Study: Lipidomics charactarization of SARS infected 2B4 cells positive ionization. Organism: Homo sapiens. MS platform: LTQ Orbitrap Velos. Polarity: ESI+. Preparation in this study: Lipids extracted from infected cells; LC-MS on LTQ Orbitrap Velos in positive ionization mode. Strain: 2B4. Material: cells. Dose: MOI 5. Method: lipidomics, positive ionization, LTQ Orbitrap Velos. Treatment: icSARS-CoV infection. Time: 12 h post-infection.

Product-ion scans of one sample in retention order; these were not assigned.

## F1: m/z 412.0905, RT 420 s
peak_mz = 298.0714 323.2147 330.0187 366.1581 368.1609 369.2221 370.1060 377.1715 393.2263 394.1975 395.0893 395.7625 403.6841 412.0846
intensity = 9 25 19 12 9 8 7 9 9 64 47 7 13 100

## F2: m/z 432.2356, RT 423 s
peak_mz = 318.9710 320.8844 322.0081 322.9549 339.0411 343.1010 344.0321 374.1844 397.2254 402.2045 413.4912 414.1772 415.1665 423.4958
intensity = 12 54 10 37 9 9 17 17 7 18 7 57 100 9

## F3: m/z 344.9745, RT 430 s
peak_mz = 285.1017 288.2989 289.1312 299.1721 301.2118 309.1621 313.1841 315.0068 317.2034 326.1275 327.0987 328.1104 328.9376 335.8561
intensity = 5 4 3 6 4 6 3 6 3 16 100 17 10 4

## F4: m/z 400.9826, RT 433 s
peak_mz = 287.0297 300.2398 301.1158 311.2968 327.0393 331.1964 341.1472 355.2454 365.3114 371.1699 382.2541 383.1953 384.1819 386.0091
intensity = 12 9 9 7 10 9 7 10 7 42 14 100 11 16

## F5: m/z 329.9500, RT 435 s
peak_mz = 131.0243 211.2552 253.2133 254.0072 267.2248 270.0679 283.1710 284.1477 288.9140 295.2181 302.2253 311.1978 312.1307 313.0854
intensity = 6 5 6 8 5 5 8 12 25 10 8 67 100 56

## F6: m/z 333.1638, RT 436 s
peak_mz = 196.1024 213.0866 263.2028 273.0609 277.2007 287.1554 289.1487 290.2154 291.1059 297.1860 303.0840 305.1725 315.1047 316.1089
intensity = 16 37 4 8 3 7 3 3 4 5 3 4 47 100

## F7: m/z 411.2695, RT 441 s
peak_mz = 264.9626 297.0820 311.1968 337.1657 351.0065 365.2918 367.2206 369.1388 369.9734 375.1766 383.2362 393.1483 394.0729 402.3675
intensity = 10 9 8 14 14 54 8 17 15 22 12 100 43 13

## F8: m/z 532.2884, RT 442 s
peak_mz = 417.9545 445.2296 472.3200 488.2277 490.9440 497.2332 501.3796 502.3090 504.2917 514.2720 515.1799 515.9625 523.1247 523.8856
intensity = 19 22 14 14 17 37 14 55 22 100 88 18 26 20

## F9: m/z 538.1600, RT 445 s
peak_mz = 281.0835 282.0869 283.0930 433.3218 478.0283 496.9211 503.2014 505.0863 519.4182 520.1726 521.1438 522.1779 522.9466 529.3580
intensity = 7 3 7 4 7 9 4 25 8 38 100 5 3 6

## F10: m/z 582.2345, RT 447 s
peak_mz = 137.9795 412.9832 468.0186 522.2076 523.0955 538.2078 539.2574 546.1524 547.2932 552.2740 564.2117 565.3240 571.3038 573.5776
intensity = 23 5 8 10 7 6 6 13 10 5 100 33 5 7

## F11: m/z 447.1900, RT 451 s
peak_mz = 119.0364 120.0017 174.8662 332.9363 401.2061 405.9516 411.2008 417.3302 428.3203 429.1848 430.1609 431.0846 438.0824 438.9467
intensity = 28 13 6 7 10 5 11 11 7 85 23 100 5 6

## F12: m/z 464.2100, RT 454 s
peak_mz = 350.0233 404.1255 408.1401 418.2571 420.2178 422.9705 428.1529 429.2606 436.2082 442.2971 446.0839 447.1442 454.8262 464.2110
intensity = 3 5 4 3 3 5 4 10 3 3 43 100 3 11

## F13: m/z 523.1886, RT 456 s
peak_mz = 184.0070 425.1362 438.2624 443.1748 467.2059 479.1999 481.9311 488.1577 493.0610 504.5796 505.2602 506.1620 507.0952 513.8609
intensity = 6 4 5 21 11 7 9 22 5 15 62 100 5 13

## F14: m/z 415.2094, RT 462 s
peak_mz = 91.0471 119.0402 126.9734 133.0539 227.1667 247.0573 277.0529 279.0592 295.0763 397.2245 398.1469
intensity = 3 100 7 6 3 3 8 4 28 17 4

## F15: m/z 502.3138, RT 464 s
peak_mz = 361.3383 415.2971 443.2636 458.2516 459.3135 461.9763 467.2329 471.0800 472.1469 484.2114 485.2407 486.0400 493.0976 493.8785
intensity = 41 14 8 9 12 7 6 7 13 60 100 9 8 14

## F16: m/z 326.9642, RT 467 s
peak_mz = 133.0705 233.1190 251.0123 253.0860 256.1651 257.1590 269.1136 271.0997 281.1076 291.1799 297.0318 308.1327 309.1495 310.2590
intensity = 6 14 56 6 6 13 9 5 32 7 8 9 100 5

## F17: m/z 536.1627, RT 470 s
peak_mz = 149.0439 167.0545 221.0830 223.0620 239.0933 281.0495 299.0600 326.9638 341.0158 344.9739 359.0259 415.0337 460.9465 520.9153
intensity = 44 13 10 7 6 63 100 2 7 24 15 35 3 30

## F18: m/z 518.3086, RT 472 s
peak_mz = 98.0882 102.1275 119.0841 133.0637 139.9625 233.1492 315.1086 333.0711 357.1122 415.0791 463.0920 470.0486 473.0708 501.0684
intensity = 19 32 37 24 28 26 45 41 22 24 28 19 28 100

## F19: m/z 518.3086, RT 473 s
peak_mz = 431.2552 442.2088 445.1872 459.2178 462.2646 472.2305 476.9822 477.9026 483.2779 488.3150 500.2358 501.2131 509.0902 509.8639
intensity = 24 34 27 14 16 14 30 24 42 19 95 100 28 26

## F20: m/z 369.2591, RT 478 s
peak_mz = 132.9669 165.1538 195.0661 209.1322 255.0997 281.0885 293.2189 299.1234 309.1682 323.1624 325.2172 327.0826 351.1693 352.1479
intensity = 28 15 22 16 66 13 13 96 12 17 13 18 100 24

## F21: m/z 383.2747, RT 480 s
peak_mz = 165.0389 209.0622 247.1314 269.1314 269.7634 313.1213 337.2087 365.1743
intensity = 30 26 11 100 5 50 5 4

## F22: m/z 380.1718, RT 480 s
peak_mz = 107.9664 112.0856 121.0960 152.0696 198.9911 225.1134 233.1491 242.9534 255.0265 265.1753 299.0155 309.2013 341.9873 362.1287
intensity = 9 4 4 5 7 5 6 11 10 26 100 29 4 6

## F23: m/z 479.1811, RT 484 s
peak_mz = 119.0463 251.1046 279.1253 343.1489 361.0972 365.1423 397.1191 419.1227 443.3979 444.1883 449.1551 461.0831 462.0534 469.9818
intensity = 51 29 21 6 22 6 32 13 5 5 10 100 39 5

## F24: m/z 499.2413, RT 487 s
peak_mz = 191.0365 385.1507 431.1769 439.2339 443.3235 453.2126 457.6556 463.2239 464.1543 469.0988 480.2477 481.2083 482.2374 490.1805
intensity = 10 12 73 13 30 13 13 10 10 18 15 100 35 12

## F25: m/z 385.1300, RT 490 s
peak_mz = 165.0874 166.0800 166.0918 181.1187 182.1230 202.9610 209.1136 210.1174 220.9715 247.1653 248.1683 263.0435 269.1705 270.1740
intensity = 100 8 41 8 5 23 6 4 33 5 8 4 15 23

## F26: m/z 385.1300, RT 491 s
peak_mz = 165.0720 166.0722 209.0334 210.0511 220.9570 269.1607 270.1599 303.0392 314.1811 367.2047
intensity = 3 2 2 2 11 6 11 100 6 6

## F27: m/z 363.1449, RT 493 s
peak_mz = 151.0717 191.1062 225.0895 233.1498 249.1451 251.0456 269.0794 293.0847 293.1709 307.1080 317.2070 326.9636 344.9745 345.1421
intensity = 13 4 8 14 5 100 16 8 11 78 9 5 58 9

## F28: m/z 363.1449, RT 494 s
peak_mz = 149.0797 247.1224 251.0392 265.1751 281.0471 293.1845 303.0839 307.0908 317.1500 327.0392 329.1076 335.2052 345.1198 346.1501
intensity = 7 18 9 6 7 16 6 86 10 31 6 7 100 16

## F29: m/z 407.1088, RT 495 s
peak_mz = 198.9637 242.9533 281.0418 325.0311 407.1092
intensity = 27 62 7 100 62

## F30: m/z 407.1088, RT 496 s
peak_mz = 242.8969 281.0171 313.0782 324.9980 325.9744 337.2309 347.1388 360.9792 363.0869 371.2755 379.2029 389.1359 390.1531 398.0315
intensity = 5 3 3 100 3 4 3 4 3 3 4 39 9 11

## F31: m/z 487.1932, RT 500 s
peak_mz = 119.0104 251.0824 303.2039 367.1861 371.2681 415.1659 427.1967 441.3018 443.2889 451.3765 457.1674 469.1892 470.2309 477.8853
intensity = 100 4 5 5 4 4 3 7 5 4 9 53 16 5

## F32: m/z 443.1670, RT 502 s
peak_mz = 119.0375 133.0142 158.9210 279.1115 293.0706 309.0718 349.1281 383.2528 402.0194 413.2108 424.2648 425.1661 426.2500 434.5076
intensity = 22 16 9 19 16 6 5 5 5 21 3 100 14 4

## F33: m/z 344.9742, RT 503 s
peak_mz = 240.9627 285.1012 289.1194 299.0885 309.2396 310.2041 313.1711 315.0305 317.1176 326.2210 327.1451 328.1552 328.9651 336.0598
intensity = 7 16 12 7 7 7 4 11 5 15 100 22 12 5

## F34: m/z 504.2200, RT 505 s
peak_mz = 385.1969 413.2605 421.8932 427.2280 431.1795 444.2732 448.2223 460.3191 469.2395 474.3537 486.2415 487.2141 495.0079 495.8253
intensity = 6 2 3 2 8 2 3 3 14 3 21 100 2 4

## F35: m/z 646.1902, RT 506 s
peak_mz = 319.1214 461.2943 511.1695 555.1921 573.1196 593.3385 611.2827 627.3399 628.4742 629.2104 636.7163 637.5209
intensity = 2 2 2 2 2 3 18 4 23 100 3 4

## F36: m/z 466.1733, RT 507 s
peak_mz = 101.9204 125.8998 192.8239 214.2429 287.1904 294.0364 294.3127 300.1682 312.3255 337.0222 378.9655 388.6656 393.0839 448.1094
intensity = 5 5 5 6 6 5 21 6 11 12 6 5 100 8

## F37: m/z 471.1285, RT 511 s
peak_mz = 119.0524 357.1411 371.2563 381.3172 401.2498 411.0756 425.1298 435.2596 441.2046 443.2336 453.1822 454.2285 461.8711 471.1241
intensity = 8 6 12 5 17 10 12 7 29 7 60 23 7 100

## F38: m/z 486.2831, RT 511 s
peak_mz = 102.1269 113.0265 119.0847 133.0642 174.8280 263.0439 337.0116 372.2255 406.1145 430.1931 430.2299
intensity = 93 38 91 49 36 100 47 64 52 35 37

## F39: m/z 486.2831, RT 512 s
peak_mz = 392.1885 399.2480 404.0668 413.2756 416.2517 426.1447 440.2519 450.3690 451.3165 458.2940 468.2595 469.1819 470.1426 477.1773
intensity = 12 16 9 16 10 9 13 9 13 14 100 98 9 19

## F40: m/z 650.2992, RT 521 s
peak_mz = 339.2154 439.2029 465.3193 541.1624 569.2874 587.2838 597.1761 604.4310 606.3441 607.2537 615.2539 632.3735 633.2902 634.1924
intensity = 16 27 21 16 25 40 19 13 24 17 91 100 63 15

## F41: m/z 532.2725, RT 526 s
peak_mz = 303.0788 397.2077 413.1247 415.1802 441.1294 453.1835 459.1250 471.2346 497.2106 504.2136 513.3243 514.3136 515.2040 532.2804
intensity = 3 3 7 3 23 7 13 4 100 4 4 16 99 4

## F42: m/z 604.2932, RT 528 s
peak_mz = 265.2318 375.1423 467.2281 469.2430 485.1890 487.2491 513.2036 525.2894 531.2163 543.2606 569.2531 570.0132 586.4570 587.3059
intensity = 4 3 4 8 11 6 60 7 16 7 100 5 8 51

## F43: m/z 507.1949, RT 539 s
peak_mz = 427.1642 445.2353 451.2878 472.1810 477.3665 489.2691 490.1951
intensity = 39 2 3 10 2 12 100

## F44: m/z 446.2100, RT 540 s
peak_mz = 235.0444 335.0765 411.1762 427.2065 428.2089 429.1613 430.0590
intensity = 8 4 5 2 11 100 19

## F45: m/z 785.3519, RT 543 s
peak_mz = 184.0724 187.0957 207.9972 267.1166 355.1342 395.1650 413.1761 453.2069 541.2219 542.2162 581.2537 599.2643 639.2956 785.3523
intensity = 9 3 3 2 12 10 23 17 23 2 17 21 11 100

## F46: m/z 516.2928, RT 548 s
peak_mz = 429.2503 453.2875 459.3413 460.2898 470.2337 472.3930 473.2373 480.4802 481.2198 486.4510 488.3029 498.2368 499.2326 507.0346
intensity = 14 9 12 39 15 11 13 9 32 13 9 99 100 15

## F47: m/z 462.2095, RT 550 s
peak_mz = 380.0815 402.9648 416.2250 418.2321 426.3646 427.2108 431.2767 432.2350 444.1438 445.1608 445.8311 453.4218
intensity = 3 2 2 3 3 7 3 2 22 100 3 3

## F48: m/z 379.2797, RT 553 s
peak_mz = 233.1304 265.1088 265.9784 286.0869 303.1645 309.1538 333.1628 343.2129 349.2022 351.2322 361.1398 362.1147
intensity = 5 100 2 3 13 55 15 3 8 2 20 6

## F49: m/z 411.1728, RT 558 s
peak_mz = 132.9824 202.1421 210.1339 237.0605 243.0541 261.0692 265.0806 277.1183 293.1295 305.0822 317.0862 355.1498 393.2012 394.2564
intensity = 77 28 94 69 47 19 13 43 76 16 70 84 100 42

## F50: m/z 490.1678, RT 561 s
peak_mz = 119.0224 132.9809 279.0672 281.0892 340.0627 409.1726 426.1985 427.1522 431.2149 444.1416 455.1953 472.1732 473.1901 490.1631
intensity = 20 15 28 16 31 11 6 42 11 76 10 100 98 9

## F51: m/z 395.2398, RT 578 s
peak_mz = 83.0523 85.0325 101.0558 175.0792 201.0396 203.0875 221.1189 239.0976 261.2010 277.1574 295.1861 339.1765 347.2220 377.2339
intensity = 5 3 4 4 15 6 100 3 3 38 7 37 8 17

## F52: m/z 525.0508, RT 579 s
peak_mz = 413.2180 433.0688 451.1746 453.2568 465.2048 469.2735 479.3134 481.2637 489.2664 490.3144 506.2721 507.2901 508.2334 516.5037
intensity = 7 17 9 10 9 9 10 10 12 11 42 100 48 8

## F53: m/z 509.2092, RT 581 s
peak_mz = 381.1506 424.1657 433.2453 453.1675 463.2959 465.3182 473.2459 474.2098 481.3326 490.4529 491.2693 492.2083 500.9002 509.2141
intensity = 20 14 5 28 9 6 9 18 13 9 76 100 5 20

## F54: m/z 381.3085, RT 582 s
peak_mz = 245.0912 293.1398 311.1865 328.2227 329.2109 335.1546 345.1514 346.2420 347.2098 353.1320 363.2365 364.2591
intensity = 2 3 8 19 11 6 4 78 11 3 92 100

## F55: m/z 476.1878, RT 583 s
peak_mz = 119.0385 133.0430 223.1016 251.1121 267.1417 279.0977 356.0700 399.1592 413.2000 420.2091 430.2032 441.2289 458.2275 459.2407
intensity = 100 7 8 30 30 26 20 36 28 22 85 16 35 52

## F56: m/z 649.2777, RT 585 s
peak_mz = 335.9206 420.0655 512.1827 514.1893 530.1430 532.1907 558.1456 570.3018 576.1660 588.2368 603.0876 614.2236 631.3207 632.2494
intensity = 5 17 9 58 100 46 21 15 20 57 5 73 23 65

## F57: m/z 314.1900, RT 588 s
peak_mz = 195.0607 196.0218 240.1640 241.0627 253.2101 257.2419 258.1015 268.1668 272.1061 278.1603 279.1642 286.2102 296.1741 297.1341
intensity = 79 5 5 25 10 6 11 14 6 9 12 10 100 60

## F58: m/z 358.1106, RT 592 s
peak_mz = 148.9751 191.0579 213.0574 269.1557 277.1093 294.1512 295.0919 312.0770 322.1505 323.1136 339.1861 340.1164 341.0872 342.0066
intensity = 16 34 9 16 7 8 30 47 5 11 6 100 61 60

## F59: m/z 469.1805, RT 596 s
peak_mz = 319.0700 367.1622 375.1151 409.1475 413.1524 416.3321 423.1739 433.3188 439.2850 441.2544 450.3529 451.2296 452.2081 460.7575
intensity = 14 9 10 6 16 11 9 10 6 7 8 100 41 25

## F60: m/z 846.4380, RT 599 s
peak_mz = 415.1801 432.2795 459.4384 507.2766 554.4094 563.5468 586.5933 661.5836 811.3737 820.0483 827.5368 828.4848 829.4420 846.4421
intensity = 100 69 9 13 8 7 15 62 11 8 11 32 14 16

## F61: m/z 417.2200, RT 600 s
peak_mz = 91.0311 119.0504 120.0389 121.0566 126.9817 128.0047 133.0055 134.0348 278.0861 279.0946 295.0752 296.0859 297.0903 399.2180
intensity = 4 100 69 19 8 4 5 4 5 8 5 18 28 7

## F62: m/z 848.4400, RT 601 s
peak_mz = 417.2394 605.5189 645.5289 649.6379 663.6149 715.2713 747.5729 761.4880 767.2964 785.5176 788.3718 813.3001 830.4308 831.4396
intensity = 12 13 13 62 96 25 38 13 19 34 16 100 97 100

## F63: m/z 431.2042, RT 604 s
peak_mz = 119.0392 133.0498 135.0283 279.0834 281.0998 295.1375 297.0903 413.2056 414.1991
intensity = 30 2 100 11 5 2 60 21 4

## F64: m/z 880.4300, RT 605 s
peak_mz = 450.2028 621.0855 624.4913 665.2977 695.6336 711.2609 786.3756 793.6115 827.4709 834.4538 844.4627 845.4714 862.5129 863.4213
intensity = 22 5 5 100 12 8 6 9 7 5 9 48 36 34

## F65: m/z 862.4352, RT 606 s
peak_mz = 651.6585 663.5699 677.5108 695.4250 761.3951 775.3430 800.5746 806.5079 809.3953 819.5937 826.4583 827.4715 844.5062 845.3589
intensity = 15 12 76 32 13 10 10 16 12 9 17 100 97 65

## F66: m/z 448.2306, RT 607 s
peak_mz = 297.0779 298.0718 393.0656 414.1932 431.1346 432.1693
intensity = 3 5 19 3 19 100

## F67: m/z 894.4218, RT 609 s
peak_mz = 611.8664 612.6689 634.6407 667.4534 709.5118 760.4882 834.6372 841.4921 849.9765 850.5835 858.4628 859.4828 876.4197 877.5624
intensity = 15 20 11 10 20 24 18 10 10 10 13 61 100 65

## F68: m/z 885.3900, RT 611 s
peak_mz = 282.9474 453.1677 454.1470 455.1548 603.4911 624.5404 625.5248 734.3998 825.6730 867.5208 868.5190
intensity = 11 68 100 63 6 3 29 3 2 6 5

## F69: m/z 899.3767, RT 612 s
peak_mz = 453.2033 469.3961 583.4816 601.3598 619.3611 639.5922 714.8647 835.2307 839.3646 853.4367 864.4048 880.8644 881.5237 882.4421
intensity = 66 24 17 46 24 71 18 19 34 41 19 25 100 49

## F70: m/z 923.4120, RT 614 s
peak_mz = 495.2472 627.3727 643.2949 663.5434 773.3988 787.4033 803.9685 829.2366 863.7034 879.5220 893.5089 905.4080 906.2881 923.4202
intensity = 9 7 7 56 25 8 7 8 7 8 7 47 22 100

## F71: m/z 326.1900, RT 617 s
peak_mz = 133.0638 135.0796 137.0958 151.0743 165.0898 179.1061 207.1006 235.0955 253.1053 263.1621 281.1721 291.1584 307.1686 308.1710
intensity = 5 3 4 9 37 8 100 18 5 11 4 5 5 7

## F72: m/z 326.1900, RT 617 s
peak_mz = 165.0792 207.0380 225.0915 253.0676 263.1296 265.1348 269.0974 280.1021 281.1325 291.0867 307.2326 308.2543 309.1309
intensity = 3 100 3 20 28 3 2 3 4 54 4 12 41

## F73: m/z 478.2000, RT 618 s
peak_mz = 119.0179 120.0145 120.9825 251.0874 252.0912 253.0818 279.1669 280.0688 281.0805 358.0722 415.1753 432.1854 460.1932 461.2107
intensity = 64 35 8 15 11 14 8 10 12 15 29 100 41 47

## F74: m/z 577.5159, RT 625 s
peak_mz = 135.0413 149.1724 237.1737 239.1696 247.2014 265.2169 267.3082 321.2328 487.1269 503.4658 542.2639 559.2629 560.2833 577.5106
intensity = 4 3 6 19 8 36 3 9 3 6 4 11 13 100

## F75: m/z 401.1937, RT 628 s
peak_mz = 119.0850 133.0641 213.0537 214.0570 215.0598 249.1448 301.1163 347.2176 365.2278
intensity = 100 3 10 11 3 4 10 7 12

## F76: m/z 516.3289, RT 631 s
peak_mz = 137.9380 293.0899 375.2022 382.1362 415.1599 416.1415 456.1786 460.1935 470.1170 481.2379 485.2118 486.2333 498.2674 499.2202
intensity = 11 4 15 6 16 6 6 9 10 30 7 17 41 100

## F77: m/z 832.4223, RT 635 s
peak_mz = 295.1595 339.2285 355.0492 437.2563 438.2363 519.3010 647.5665 745.5954 751.2084 779.2894 788.4257 797.3695 814.4346 815.4783
intensity = 19 27 22 23 23 15 65 34 15 20 14 100 52 81

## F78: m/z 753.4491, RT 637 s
peak_mz = 233.0872 279.2358 293.1461 339.1996 340.1399 437.1940 693.4512 697.2936 707.3585 717.3891 718.4075 723.3564 735.4558 736.4414
intensity = 21 21 45 100 5 11 81 6 5 6 8 10 46 71

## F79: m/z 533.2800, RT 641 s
peak_mz = 119.0152 132.9924 235.0857 236.0908 244.0300 307.0545 308.0704 309.0660 398.1928 399.1709 412.1639 413.1606 515.2651 516.2977
intensity = 50 43 60 64 32 48 65 37 60 40 100 87 89 47

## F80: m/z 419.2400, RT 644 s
peak_mz = 119.0390 120.0329 121.0210 122.0849 281.0908 283.0666 297.1028 298.0835 299.0995 363.1355 373.2409 383.1833 401.1873 402.2215
intensity = 85 100 39 8 8 11 13 25 28 39 7 9 71 19

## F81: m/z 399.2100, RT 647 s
peak_mz = 119.0238 120.0218 121.0332 263.1060 264.0951 265.1711 279.0711 285.0896 299.1180 329.1429 353.1381 361.2210 363.2021 381.1988
intensity = 100 65 15 5 10 12 6 21 20 16 11 6 15 36

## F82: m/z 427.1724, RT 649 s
peak_mz = 97.0214 127.0073 133.0134 247.0701 259.0457 277.0728 352.2523 371.1953 409.1956 410.2542
intensity = 4 6 21 17 17 100 3 3 35 3

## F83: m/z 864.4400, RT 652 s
peak_mz = 540.6774 604.5800 653.6385 665.5261 678.5043 679.5843 763.4797 788.5588 804.5225 820.5219 829.3845 846.4758 847.5216 864.4453
intensity = 7 6 63 7 9 60 13 7 13 10 25 55 100 34

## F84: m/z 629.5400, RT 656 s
peak_mz = 203.0944 267.2177 269.2567 270.2375 271.1927 289.2177 341.2781 342.2729 343.2795 345.2534 555.5418 573.4810 611.2761 612.1927
intensity = 5 6 5 4 9 9 100 78 39 35 4 4 9 24

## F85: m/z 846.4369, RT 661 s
peak_mz = 275.1808 324.1802 415.2523 432.3191 637.2675 661.7677 662.9287 749.5856 755.3790 757.3322 764.3298 800.2708 811.7192 828.5634
intensity = 13 10 100 52 13 22 8 12 12 9 13 16 13 27

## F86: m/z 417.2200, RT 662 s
peak_mz = 119.0849 120.0882 121.0915
intensity = 100 61 17

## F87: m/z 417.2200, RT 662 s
peak_mz = 91.0605 119.0452 120.0427 121.0266 127.0021 127.9836 133.0120 278.0845 279.1003 281.1577 295.1349 296.1199 297.1101 399.2054
intensity = 4 100 69 19 7 4 6 5 8 4 5 17 26 5

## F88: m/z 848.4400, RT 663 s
peak_mz = 222.0665 415.2498 416.2186 417.2380 433.2461 627.5154 649.4938 663.7195 747.5617 787.4643 813.3332 829.9037 830.5655 831.4668
intensity = 35 20 29 22 14 20 22 22 100 13 40 18 31 23

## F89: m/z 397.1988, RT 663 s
peak_mz = 119.0502 133.0112 199.0804 229.1378 247.0775 263.0953 271.1249 277.0713 283.1075 327.1103 351.1913 379.1549 380.2702
intensity = 100 5 2 2 5 14 3 5 13 6 2 4 3

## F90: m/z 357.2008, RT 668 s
peak_mz = 126.0742 184.0804 195.0609 213.0908 223.0689 238.0976 266.0876 269.0913 284.1740 297.1353 301.1082 311.1610 321.2010 339.1797
intensity = 15 82 84 100 22 19 80 16 10 8 9 9 15 66

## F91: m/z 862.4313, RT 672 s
peak_mz = 408.3474 601.7348 651.6313 655.4519 663.6964 677.5256 678.3256 689.6476 747.6799 775.4955 809.3741 827.4153 844.4109 845.4368
intensity = 9 9 12 19 8 100 10 9 9 23 9 28 73 40
